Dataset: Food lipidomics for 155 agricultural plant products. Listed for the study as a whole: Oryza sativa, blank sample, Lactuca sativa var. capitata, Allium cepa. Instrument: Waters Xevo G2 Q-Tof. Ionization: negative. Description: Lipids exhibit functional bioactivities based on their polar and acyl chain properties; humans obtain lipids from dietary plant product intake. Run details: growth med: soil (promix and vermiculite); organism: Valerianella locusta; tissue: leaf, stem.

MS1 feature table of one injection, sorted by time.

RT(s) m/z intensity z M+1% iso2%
668 201.962 2.0e2 - - -
668 939.543 3.5e2 - - -
669 123.057 3.4e2 - - -
669 124.054 2.8e2 - - -
669 485.286 4.0e2 - - -
669 951.499 4.2e2 - - -
669 124.051 3.6e2 - - -
670 697.476 3.1e2 - - -
670 187.948 7.5e2 - - -
670 199.809 4.3e2 - - -
670 221.841 3.6e2 - - -
670 938.548 2.0e2 - - -
671 670.444 1.9e2 - - -
671 219.847 5.5e2 - - -
671 197.807 4.1e2 - - -
671 159.976 2.4e2 - - -
671 324.711 2.4e2 - - -
671 197.816 1.9e2 - - -
672 322.715 3.6e2 - - -
672 221.844 3.8e2 - - -
672 693.447 2.8e2 - - -
673 951.516 3.4e2 1 64 -
673 102.929 2.4e2 - - -
673 938.534 2.9e2 - - -
673 134.035 2.6e2 - - -
673 696.454 2.1e2 - - -
673 182.837 2.0e2 - - -
674 204.938 6.9e2 - - -
674 127.053 4.9e2 - - -
674 106.043 2.3e2 - - -
674 150.067 2.0e2 - - -
674 430.624 1.8e2 - - -
674 670.461 3.1e2 - - -
674 101.936 2.4e2 - - -
675 673.467 2.0e2 - - -
675 255.822 1.9e2 - - -
675 261.894 3.0e2 - - -
675 697.478 3.3e2 - - -
675 148.052 1.9e2 - - -
675 324.718 2.7e2 - - -
675 124.053 2.2e2 - - -
675 130.043 1.9e2 - - -
676 197.806 3.0e2 - - -
676 485.282 2.9e2 - - -
676 144.883 6.0e2 - - -
676 221.841 2.8e2 - - -
676 699.489 2.2e2 - - -
676 139.011 2.1e2 - - -
676 672.472 7.2e2 - - -
676 134.035 3.0e2 - - -
677 144.878 4.9e2 - - -
677 320.721 3.5e2 - - -
677 696.472 2.6e2 - - -
677 669.450 5.7e2 - - -
677 952.517 3.4e2 - - -
677 146.964 2.7e2 - - -
678 142.885 5.4e2 - - -
678 937.545 4.9e2 - - -
679 195.810 3.9e2 - - -
679 693.438 3.1e2 - - -
679 320.714 2.4e2 - - -
679 286.763 2.9e2 - - -
679 182.834 2.1e2 - - -
680 123.057 3.1e2 - - -
680 120.054 2.7e2 - - -
680 669.458 8.5e2 1 30 -
680 101.933 3.8e2 - - -
680 282.919 2.3e2 - - -
680 951.525 2.0e2 - - -
680 120.021 2.1e2 - - -
681 672.474 3.8e2 1 61 -
681 219.846 3.7e2 - - -
681 112.998 2.0e2 - - -
681 318.726 1.9e2 - - -
681 320.717 8.1e2 - - -
681 187.939 5.0e2 - - -
681 697.471 3.7e2 - - -
681 322.713 3.7e2 - - -
682 696.470 3.2e2 - - -
682 127.049 2.1e2 - - -
682 160.897 2.2e2 - - -
682 195.813 6.2e2 - - -
682 672.467 3.8e2 - - -
682 952.504 2.7e2 - - -
682 123.061 1.8e2 - - -
682 144.884 5.0e2 - - -
682 669.450 5.0e2 - - -
683 937.533 6.1e2 - - -
684 137.007 2.7e2 - - -
684 159.976 2.1e2 - - -
684 162.838 3.1e2 - - -
684 182.836 3.4e2 - - -
684 938.530 2.5e2 - - -
685 107.026 4.9e2 - - -
685 142.879 2.7e2 - - -
685 485.285 2.6e2 - - -
685 693.450 3.4e2 - - -
685 171.947 2.2e2 - - -
685 124.052 2.0e2 - - -
685 322.707 2.1e2 - - -
685 670.455 5.0e2 - - -
686 697.487 3.2e2 - - -
686 951.526 2.4e2 - - -
686 672.467 4.7e2 - - -
686 938.542 3.8e2 1 41 -
687 320.720 4.8e2 - - -
687 106.039 2.5e2 - - -
688 485.268 2.3e2 - - -
688 669.452 5.3e2 - - -
688 124.049 2.7e2 - - -
689 320.714 5.4e2 - - -
689 127.055 2.6e2 - - -
689 146.965 3.4e2 - - -
689 802.557 1.9e2 - - -
689 695.471 8.3e2 - - -
689 106.042 2.0e2 - - -
689 673.480 2.2e2 - - -
690 144.880 5.2e2 - - -
690 101.934 1.9e2 - - -
690 693.452 4.2e2 - - -
691 148.052 2.5e2 - - -
691 243.957 2.3e2 - - -
691 219.849 5.1e2 - - -
691 938.525 2.8e2 - - -
692 123.056 3.3e2 - - -
692 134.895 2.5e2 - - -
692 146.962 4.2e2 - - -
693 697.482 2.4e2 - - -
693 693.440 5.5e2 - - -
693 669.458 4.9e2 - - -
693 112.998 2.8e2 - - -
693 106.042 2.4e2 - - -
693 226.900 1.9e2 - - -
693 671.463 8.8e2 1 54 -
693 320.721 4.4e2 - - -
694 187.946 3.4e2 - - -
694 136.052 2.7e2 - - -
694 195.808 2.3e2 - - -
694 245.948 2.1e2 - - -
694 130.042 1.8e2 - - -
694 144.884 4.1e2 - - -
694 160.896 3.0e2 - - -
694 669.448 7.0e2 1 35 -
694 693.455 4.9e2 - - -
694 127.046 4.7e2 - - -
694 139.005 3.8e2 - - -
694 182.839 1.9e2 - - -
695 320.715 4.9e2 - - -
695 162.894 3.6e2 - - -
695 219.849 3.5e2 - - -
695 123.058 2.3e2 - - -
696 322.723 5.7e2 - - -
696 938.537 4.5e2 - - -
696 324.719 2.7e2 - - -
696 136.052 4.0e2 - - -
696 318.720 2.2e2 - - -
696 142.882 4.1e2 - - -
696 951.512 3.3e2 - - -
696 181.942 3.1e2 - - -
697 195.810 3.6e2 - - -
697 130.041 2.6e2 - - -
697 670.451 2.3e2 - - -
697 240.869 2.1e2 - - -
697 430.631 1.8e2 - - -
697 672.465 3.4e2 1 65 -
698 124.050 4.1e2 - - -
698 187.936 2.9e2 - - -
698 485.282 3.6e2 - - -
698 696.481 2.9e2 - - -
699 137.029 2.4e2 - - -
699 696.470 3.6e2 - - -
699 224.901 3.3e2 - - -
699 136.051 2.9e2 - - -
700 158.974 8.6e2 - - -
700 937.539 3.7e2 - - -
700 673.486 2.0e2 - - -
700 144.881 5.5e2 - - -
700 221.844 2.8e2 - - -
700 670.451 1.9e2 - - -
700 157.933 1.9e2 - - -
701 195.813 3.5e2 - - -
701 148.053 2.5e2 - - -
701 138.018 2.6e2 - - -
701 199.806 2.2e2 - - -
702 695.465 8.2e2 - - -
702 127.047 1.9e2 - - -
702 139.008 1.9e2 - - -
702 107.023 2.1e2 - - -
702 691.441 2.5e2 - - -
703 142.879 5.3e2 - - -
703 322.712 4.6e2 - - -
703 123.019 3.4e2 - - -
703 693.451 3.7e2 - - -
703 187.946 2.3e2 - - -
703 937.553 3.4e2 1 37 -
703 324.719 2.8e2 - - -
704 669.452 4.8e2 - - -
704 159.976 2.1e2 - - -
704 694.452 1.8e2 - - -
705 197.809 4.5e2 - - -
705 187.940 2.7e2 - - -
705 195.807 6.2e2 - - -
705 146.880 3.2e2 - - -
705 124.054 2.5e2 - - -
706 136.052 2.2e2 - - -
706 937.530 8.8e2 1 24 -
706 695.460 6.8e2 1 70 -
706 219.849 4.8e2 - - -
707 695.473 7.3e2 - - -
707 672.473 6.2e2 - - -
707 146.966 2.9e2 - - -
707 951.522 2.5e2 - - -
707 696.479 3.4e2 - - -
708 144.882 3.8e2 - - -
708 282.922 3.2e2 - - -
708 142.885 2.7e2 - - -
708 939.538 3.3e2 - - -
708 187.939 2.6e2 - - -
708 485.285 2.0e2 - - -
709 322.719 5.4e2 - - -
709 144.879 2.7e2 - - -
709 182.836 3.0e2 - - -
709 221.846 2.5e2 - - -
709 693.448 3.0e2 - - -
709 194.085 1.9e2 - - -
710 318.721 3.9e2 - - -
710 146.964 2.2e2 - - -
710 669.447 5.1e2 - - -
710 670.463 4.6e2 - - -
710 824.546 2.9e2 - - -
710 697.475 2.8e2 - - -
711 142.883 4.9e2 - - -
711 952.507 3.0e2 - - -
711 320.714 6.4e2 - - -
711 187.946 2.9e2 - - -
711 197.806 4.4e2 - - -
711 182.838 2.9e2 - - -
711 288.753 2.1e2 - - -
712 138.021 1.8e2 - - -
712 671.461 8.5e2 - - -
712 221.845 4.6e2 - - -
712 322.717 4.2e2 - - -
712 692.437 2.0e2 - - -
712 695.472 7.3e2 - - -
712 938.539 3.5e2 - - -
712 128.041 3.0e2 - - -
712 672.478 3.2e2 - - -
712 201.957 2.0e2 - - -
713 144.881 5.7e2 - - -
713 195.813 3.3e2 - - -
713 693.447 5.9e2 1 40 -
713 106.043 2.0e2 - - -
714 485.280 2.9e2 - - -
714 219.843 4.4e2 - - -
714 320.721 3.6e2 - - -
715 195.810 3.2e2 - - -
715 134.897 2.0e2 - - -
715 670.467 1.9e2 - - -
716 144.884 3.7e2 - - -
716 322.716 4.6e2 - - -
716 937.527 4.4e2 - - -
716 197.813 3.1e2 - - -
716 219.850 3.1e2 - - -
716 124.050 3.1e2 - - -
716 669.452 5.2e2 - - -
716 122.037 3.3e2 - - -
716 953.504 1.8e2 - - -
717 195.814 2.8e2 - - -
717 324.960 2.0e2 - - -
717 197.807 4.5e2 - - -
717 139.009 2.5e2 - - -
718 672.472 4.9e2 - - -
718 106.041 3.0e2 - - -
718 696.481 2.2e2 - - -
718 219.847 4.3e2 - - -
718 120.057 2.4e2 - - -
719 146.964 5.9e2 - - -
719 318.717 2.2e2 - - -
719 123.057 5.5e2 - - -
719 952.523 4.5e2 - - -
719 195.814 2.8e2 - - -
719 101.931 2.9e2 - - -
720 144.880 3.9e2 - - -
720 142.883 6.7e2 - - -
720 255.823 2.4e2 - - -
721 136.052 2.2e2 - - -
721 123.053 2.1e2 - - -
721 322.718 5.7e2 - - -
721 197.812 3.3e2 - - -
721 144.883 5.5e2 - - -
721 320.720 4.8e2 - - -
722 124.052 2.1e2 - - -
722 130.044 2.0e2 - - -
722 696.466 4.9e2 - - -
722 159.977 2.8e2 - - -
722 697.479 2.6e2 - - -
723 187.941 2.9e2 - - -
723 146.877 2.2e2 - - -
723 127.051 3.7e2 - - -
723 670.438 3.4e2 - - -
723 195.809 3.7e2 - - -
723 937.523 2.8e2 - - -
724 106.041 4.5e2 - - -
724 693.453 4.0e2 - - -
724 142.880 3.9e2 - - -
724 101.933 2.0e2 - - -
724 226.898 1.9e2 - - -
724 221.847 2.9e2 - - -
724 146.970 2.0e2 - - -
724 695.475 7.4e2 - - -
725 134.037 2.8e2 - - -
725 199.807 2.1e2 - - -
725 144.884 4.2e2 - - -
725 200.861 4.1e2 - - -
725 195.809 3.8e2 - - -
725 137.029 2.3e2 - - -
725 756.443 1.8e2 - - -
726 144.881 8.5e2 - - -
726 197.808 3.8e2 - - -
726 696.476 2.8e2 - - -
726 194.084 2.5e2 - - -
726 938.533 4.3e2 - - -
726 195.814 3.7e2 - - -
726 187.944 2.0e2 - - -
727 693.449 3.3e2 - - -
727 672.474 7.2e2 - - -
727 669.455 4.8e2 - - -
727 106.046 2.2e2 - - -
727 123.054 2.4e2 - - -
728 201.961 4.9e2 - - -
728 257.816 3.5e2 - - -
728 322.717 4.0e2 - - -
728 112.997 2.2e2 - - -
728 671.466 7.8e2 - - -
728 219.850 3.1e2 - - -
728 127.053 2.5e2 - - -
729 322.711 4.7e2 - - -
729 199.805 2.0e2 - - -
729 139.006 2.4e2 - - -
729 937.543 3.8e2 - - -
729 146.965 1.9e2 - - -
730 691.438 3.2e2 - - -
730 937.518 2.0e2 - - -
730 669.444 4.9e2 - - -
730 101.933 3.3e2 - - -
730 142.882 4.2e2 - - -
731 219.844 3.8e2 - - -
731 221.844 2.7e2 - - -
731 670.451 2.7e2 - - -
731 320.716 5.2e2 - - -
731 696.476 5.5e2 - - -
731 670.457 2.0e2 - - -
732 110.037 2.4e2 - - -
732 159.979 3.3e2 - - -
732 182.842 2.4e2 - - -
732 318.721 1.9e2 - - -
732 157.933 2.9e2 - - -
733 146.880 2.7e2 - - -
733 180.842 7.9e2 - - -
733 144.881 7.0e2 - - -
733 257.822 2.4e2 - - -
733 187.945 2.3e2 - - -
733 219.848 3.4e2 - - -
733 951.508 2.9e2 - - -
733 123.056 2.8e2 - - -
733 697.470 1.9e2 - - -
734 148.053 2.8e2 - - -
734 101.932 3.8e2 - - -
734 120.059 2.9e2 - - -
734 187.937 2.2e2 - - -
735 670.468 3.1e2 - - -
735 113.002 2.0e2 - - -
735 322.713 6.4e2 - - -
735 937.532 5.5e2 - - -
735 693.462 2.7e2 - - -
735 134.037 2.6e2 - - -
735 144.886 4.7e2 - - -
735 238.863 2.6e2 - - -
736 696.467 2.8e2 - - -
736 127.053 2.0e2 - - -
736 150.063 1.9e2 - - -
736 197.809 3.8e2 - - -
736 134.040 2.0e2 - - -
737 261.894 1.8e2 - - -
737 697.478 3.5e2 - - -
737 199.805 2.4e2 - - -
737 142.882 5.3e2 - - -
737 485.279 2.0e2 - - -
737 107.028 1.9e2 - - -
737 201.951 2.7e2 - - -
738 695.460 5.8e2 - - -
738 219.845 2.7e2 - - -
738 696.470 4.5e2 - - -
738 197.813 2.7e2 - - -
738 696.455 6.3e2 - - -
738 219.841 2.2e2 - - -
739 112.998 2.0e2 - - -
739 695.473 6.2e2 - - -
739 116.928 2.2e2 - - -
739 243.956 2.5e2 - - -
